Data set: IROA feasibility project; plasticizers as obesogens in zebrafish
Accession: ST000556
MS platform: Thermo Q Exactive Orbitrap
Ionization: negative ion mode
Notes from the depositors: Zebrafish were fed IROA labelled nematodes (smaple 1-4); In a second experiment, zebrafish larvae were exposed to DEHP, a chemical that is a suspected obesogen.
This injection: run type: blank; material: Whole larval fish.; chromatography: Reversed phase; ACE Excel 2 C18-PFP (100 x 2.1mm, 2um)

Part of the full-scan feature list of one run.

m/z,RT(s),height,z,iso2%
92.007,752,8.3e4,-,-
437.241,753,7.9e4,1,-
785.476,753,7.0e4,1,42
92.025,753,3.9e4,-,-
92.025,754,4.3e4,-,-
91.030,755,2.3e4,-,-
83.036,756,1.9e4,-,-
324.106,757,3.6e4,1,-
307.115,757,8.9e4,1,-
195.139,757,5.0e4,1,-
255.197,758,1.1e5,1,-
92.025,758,4.0e4,-,-
171.139,759,8.4e4,1,-
112.989,759,6.0e4,-,-
207.139,759,2.1e4,-,-
301.097,759,2.7e4,-,-
215.164,760,2.5e4,-,-
92.025,761,4.3e4,-,-
333.169,761,1.9e4,1,-
379.175,761,2.8e4,1,-
91.030,761,2.1e4,-,-
297.152,762,6.0e4,-,-
315.254,763,1.3e5,1,-
197.118,763,1.8e4,-,-
239.129,764,7.5e4,1,-
94.980,764,1.8e4,-,-
195.139,764,1.7e4,-,-
205.123,764,2.1e4,-,-
93.008,765,3.5e4,-,-
247.134,765,1.7e4,-,-
92.007,766,7.8e4,-,-
193.159,766,2.3e4,-,-
429.151,766,6.9e4,1,-
329.153,766,5.2e4,1,39
378.155,766,3.8e4,1,-
497.139,766,2.7e4,1,-
351.133,766,6.0e4,1,34
383.145,766,1.7e4,-,-
112.979,767,2.3e4,-,-
257.211,767,2.2e4,-,-
213.149,767,1.9e4,-,-
383.241,767,3.4e4,1,-
297.047,768,3.5e4,1,15
359.083,768,3.1e4,1,18
91.022,768,7.1e4,-,-
349.055,768,4.2e4,1,54
92.025,768,3.7e4,-,-
316.075,768,2.4e4,-,-
112.989,769,5.8e4,-,-
183.139,769,2.3e4,-,-
305.176,769,1.9e4,1,-
297.171,770,1.8e4,-,-
335.052,771,6.7e4,1,-
309.175,772,1.5e5,1,-
93.008,772,3.0e4,-,-
91.030,773,2.5e4,-,-
92.025,773,3.5e4,-,-
249.149,775,7.9e4,1,-
93.008,776,3.7e4,-,-
94.925,776,1.7e4,-,-
311.170,776,1.1e5,1,-
249.113,777,1.1e5,1,-
90.999,777,2.4e4,-,-
194.082,777,1.8e4,-,-
263.166,777,1.3e5,1,-
351.230,778,4.1e4,1,34
92.025,778,3.6e4,-,-
383.241,778,1.5e5,1,4
112.989,778,5.7e4,-,-
373.213,778,2.2e4,1,24
451.230,778,2.7e4,1,-
277.144,778,1.7e4,-,-
285.206,779,4.2e4,1,-
363.143,780,2.0e4,1,-
94.980,780,1.7e4,-,-
353.200,780,9.1e4,1,4
112.954,781,1.9e4,-,-
243.196,781,4.7e4,1,-
92.025,781,4.3e4,-,-
397.225,784,4.7e4,1,-
269.212,786,2.1e4,1,-
233.155,786,4.2e4,1,-
112.979,786,2.2e4,-,-
421.227,786,4.0e4,1,-
313.239,786,3.6e4,1,-
441.253,787,2.1e4,1,-
93.008,787,3.2e4,-,-
94.980,787,1.9e4,-,-
93.008,788,3.2e4,-,-
361.163,788,8.0e4,1,-
271.228,788,3.0e4,-,-
224.093,791,1.5e5,1,-
269.131,791,8.5e4,-,-
223.134,792,2.8e4,-,-
266.104,792,3.5e4,1,-
371.244,792,1.9e4,1,-
85.004,792,6.7e4,-,-
112.998,792,6.2e4,-,-
311.170,793,1.1e5,1,6
113.016,794,1.8e4,-,-
345.169,794,1.1e5,1,-
413.156,794,3.7e4,1,-
367.150,794,2.7e4,1,-
239.069,796,5.8e4,1,-
313.239,796,4.9e4,1,-
112.989,796,5.5e4,-,-
92.007,797,7.7e4,-,-
91.030,797,2.1e4,-,-
83.036,797,2.0e4,-,-
92.007,799,7.7e4,-,-
271.228,799,4.0e4,1,-
90.999,800,2.4e4,-,-
140.986,802,7.6e4,-,-
91.030,803,2.1e4,-,-
578.868,805,1.7e4,-,-
325.185,806,1.1e5,1,-
112.989,806,5.8e4,-,-
299.223,807,2.4e4,1,-
325.238,807,1.7e4,-,-
84.990,807,1.7e4,-,-
93.008,808,3.5e4,-,-
271.228,810,2.7e4,-,-
92.007,811,7.6e4,-,-
293.179,811,1.4e5,1,-
92.025,811,4.0e4,-,-
345.133,813,9.4e4,1,-
92.025,813,3.9e4,-,-
91.030,813,2.5e4,-,-
112.979,813,2.2e4,-,-
224.141,814,2.4e4,-,-
93.008,814,3.2e4,-,-
221.154,814,2.6e4,-,-
112.989,815,5.3e4,-,-
464.849,816,3.5e4,1,88
430.872,816,2.6e4,-,-
474.881,816,2.6e4,1,78
318.904,816,2.5e4,-,-
428.873,816,2.4e4,-,-
316.907,816,2.1e4,-,-
229.009,817,2.4e4,-,-
112.998,817,6.4e4,1,-
247.134,817,1.9e4,-,-
269.212,818,3.2e4,1,-
271.228,818,2.5e4,1,-
90.999,818,2.4e4,-,-
92.025,819,3.3e4,-,-
259.036,819,8.1e4,1,-
94.925,820,1.8e4,-,-
92.007,820,7.3e4,-,-
390.239,820,4.5e4,-,-
208.098,821,2.0e4,-,-
112.999,821,5.6e4,-,-
282.098,821,2.0e4,-,-
256.098,822,2.3e4,1,-
313.239,822,2.4e4,1,-
269.212,822,2.6e4,1,-
84.990,823,1.8e4,-,-
588.895,823,1.9e4,-,-
419.303,824,2.0e4,1,-
325.185,825,1.0e5,1,-
271.229,827,3.8e4,1,-
222.077,827,2.6e4,-,-
93.008,828,3.5e4,-,-
337.205,830,4.5e4,1,-
269.212,830,2.3e4,-,-
92.928,832,2.6e4,-,-
419.302,832,1.8e4,1,-
112.955,834,1.8e4,-,-
166.040,834,7.6e4,1,-
167.038,834,6.5e4,-,-
423.074,834,6.3e4,1,59
211.046,834,4.7e4,1,-
92.025,834,3.3e4,-,-
387.098,834,3.0e4,1,23
433.103,834,2.9e4,1,27
149.010,834,2.0e4,-,-
339.199,835,4.8e4,1,-
297.244,835,4.8e4,1,-
313.239,835,2.9e4,1,-
243.196,835,2.4e4,1,-
92.007,835,6.7e4,-,-
112.989,836,6.2e4,-,-
269.213,836,2.1e4,-,-
233.155,836,3.4e4,1,-
381.232,836,3.4e4,1,-
85.004,837,5.7e4,-,-
805.585,837,5.2e4,-,-
92.007,838,6.9e4,-,-
271.228,838,3.9e4,1,-
92.025,838,3.7e4,-,-
578.868,838,1.7e4,-,-
112.979,838,2.6e4,-,-
257.131,839,8.7e4,1,28
425.257,839,2.1e4,1,-
307.194,840,2.7e4,1,-
112.979,840,2.1e4,-,-
241.180,840,1.9e4,-,-
291.159,841,4.3e4,1,-
112.998,841,5.6e4,-,-
112.989,842,5.8e4,-,-
269.213,842,3.0e4,1,-
92.025,842,3.3e4,-,-
207.139,844,2.0e4,-,-
92.007,846,7.3e4,-,-
247.171,848,5.2e4,1,-
120.996,849,5.9e4,-,-
89.024,849,2.4e4,-,-
361.205,850,9.0e4,1,-
269.212,850,2.9e4,1,-
260.048,851,1.8e4,-,-
90.999,851,2.3e4,-,-
271.228,852,7.4e4,1,-
291.159,852,2.9e4,1,-
92.025,852,4.1e4,-,-
922.583,852,2.0e4,-,-
92.928,853,2.3e4,-,-
265.127,855,2.5e4,1,-
94.980,855,1.8e4,-,-
239.059,856,6.7e4,-,-
299.259,856,1.5e5,1,1
339.199,856,3.1e4,1,-
351.221,857,2.4e4,1,-
235.170,858,1.8e5,1,-
94.925,859,1.9e4,-,-
269.212,860,3.4e4,1,-
299.259,861,1.1e5,1,-
291.159,863,2.6e4,1,-
92.025,863,4.0e4,-,-
102.949,864,2.8e4,-,-
367.247,868,3.9e4,1,-
922.581,868,1.9e4,-,-
192.928,868,1.8e4,-,-
321.210,868,2.6e4,1,-
93.008,869,3.2e4,-,-
286.944,871,5.2e4,1,86
269.212,872,3.3e4,1,-
305.177,872,1.9e4,-,-
112.989,872,5.2e4,-,-
92.025,872,4.2e4,-,-
249.186,874,4.3e4,1,-
112.998,874,5.4e4,-,-
367.247,875,3.5e4,1,-
93.008,875,2.9e4,-,-
146.939,876,1.6e5,1,-
922.577,876,1.9e4,-,-
277.145,876,6.3e4,1,-
112.989,876,5.0e4,-,-
295.228,877,4.0e4,1,-
805.575,878,1.2e5,-,-
459.163,879,2.5e4,1,-
92.007,879,6.9e4,-,-
112.989,879,5.7e4,-,-
258.916,879,2.6e4,-,-
297.244,881,4.2e4,-,-
112.979,881,2.7e4,-,-
299.260,884,7.7e4,1,-
535.168,885,1.7e4,1,-
297.186,886,2.9e4,1,-
93.008,886,3.0e4,-,-
190.929,887,1.9e5,1,-
92.025,887,7.1e4,-,-
794.550,887,1.8e4,-,-
112.989,888,4.8e4,-,-
269.213,889,3.3e4,1,-
497.092,889,5.0e4,1,70
507.122,889,4.3e4,1,28
223.028,889,1.8e5,-,-
241.055,889,1.1e5,1,-
166.040,889,3.4e4,1,-
285.065,889,2.8e4,1,-
224.027,889,2.5e4,-,-
211.046,889,2.3e4,-,-
128.878,889,2.0e4,-,-
225.025,889,1.7e4,-,-
167.038,889,2.4e4,-,-
345.185,890,5.1e4,1,-
805.585,891,1.3e5,-,-
311.201,891,6.2e4,1,-
794.551,891,1.7e4,-,-
297.244,892,2.1e4,-,-
87.008,893,1.7e4,-,-
299.260,893,3.5e4,1,-
162.839,894,6.7e4,-,-
794.543,896,1.7e4,-,-
146.924,897,2.3e4,-,-
249.149,897,3.4e4,1,-
297.244,897,6.3e4,1,-
805.585,899,1.5e5,-,-
481.105,900,1.9e4,-,-
90.999,901,2.0e4,-,-
758.048,902,2.9e4,1,23
741.058,903,2.1e4,1,-
170.871,905,4.9e4,-,-
299.260,905,2.7e4,1,-
271.228,905,8.3e4,1,-
297.244,905,6.1e4,1,-
222.850,907,2.0e4,-,-
172.868,907,3.4e4,-,-
269.212,908,5.1e4,1,-
94.924,908,2.1e4,-,-
164.836,909,2.4e4,-,-
344.280,911,2.7e4,1,-
90.999,911,1.9e4,-,-
334.252,911,1.7e4,1,35
264.161,912,2.3e4,1,-
794.546,912,1.9e4,-,-
96.960,913,1.9e4,-,-
611.160,914,6.0e4,1,17
794.549,914,2.4e4,-,-
832.607,915,2.2e4,-,-
92.025,915,9.6e4,-,-
844.560,916,1.7e4,-,-
831.593,917,2.4e4,-,-
126.881,917,3.2e4,-,-
160.842,918,7.3e4,-,-
180.900,919,4.4e4,-,-
264.161,920,1.7e4,-,-
92.007,920,6.2e4,-,-
92.025,922,1.0e5,-,-
805.575,922,1.8e5,-,-
90.998,923,1.9e4,-,-
220.853,924,2.7e4,-,-
92.007,924,6.1e4,-,-
297.244,924,2.0e4,1,-
163.063,926,2.0e4,-,-
122.036,926,1.9e4,-,-
148.052,926,1.7e4,-,-
220.147,927,5.4e4,1,-
112.979,927,2.1e4,-,-
922.573,927,2.3e4,-,-
92.025,929,9.2e4,-,-
830.593,930,4.4e4,-,-
112.989,930,4.7e4,-,-
92.007,934,5.3e4,-,-
92.025,935,1.1e5,-,-
922.579,935,2.2e4,-,-
136.909,935,2.5e4,-,-
794.542,935,2.0e4,-,-
297.244,938,1.8e4,1,-
92.007,938,5.8e4,-,-
806.584,939,6.6e4,-,-
90.999,939,1.7e4,-,-
224.027,940,2.9e4,-,-
240.059,940,2.0e5,-,-
223.028,940,1.8e5,-,-
241.055,940,1.3e5,1,2
581.138,940,7.7e4,1,38
571.111,940,4.2e4,1,76
89.024,940,2.3e4,-,-
91.022,941,6.7e4,-,-
297.047,941,3.4e4,1,20
285.065,941,2.3e4,1,-
92.025,941,1.0e5,-,-
500.213,943,2.0e4,-,-
922.586,944,2.2e4,-,-
922.573,944,2.1e4,-,-
794.548,945,2.0e4,-,-
112.989,946,5.2e4,-,-
295.189,947,3.5e4,1,-
363.176,947,1.8e4,-,-
227.202,948,9.6e4,1,-
92.928,948,7.5e4,-,-
794.547,948,2.4e4,-,-
92.928,949,3.1e4,-,-
82.954,950,2.4e4,-,-
805.575,951,1.9e5,-,-
163.063,953,1.9e4,-,-
92.025,953,1.1e5,-,-
880.606,955,2.6e4,-,-
922.582,956,2.0e4,-,-
92.025,957,9.0e4,-,-
297.244,958,1.8e4,-,-
92.025,958,1.1e5,-,-
922.581,958,2.0e4,-,-
457.184,959,6.2e4,1,8
109.041,961,7.0e4,-,-
145.052,961,5.1e4,-,-
132.057,961,2.7e4,-,-
163.063,961,2.7e4,-,-
136.051,961,2.6e4,-,-
124.051,961,2.1e4,-,-
90.999,963,1.8e4,-,-
365.246,964,3.2e4,1,33
375.276,964,2.6e4,1,-
253.217,964,5.9e4,1,-
92.025,966,1.0e5,-,-
873.571,966,2.4e4,-,-
386.197,971,7.0e4,1,-
550.171,972,2.0e4,-,-
92.025,972,1.1e5,-,-
535.178,973,4.8e4,1,-
523.155,973,3.9e4,1,51
279.233,974,5.0e4,1,-
148.052,974,1.9e4,-,-
92.025,979,1.1e5,-,-
407.204,980,1.8e4,1,-
351.252,980,2.2e4,-,-
113.018,981,1.9e4,-,-
805.585,981,1.8e5,-,-
283.263,981,9.9e4,1,2
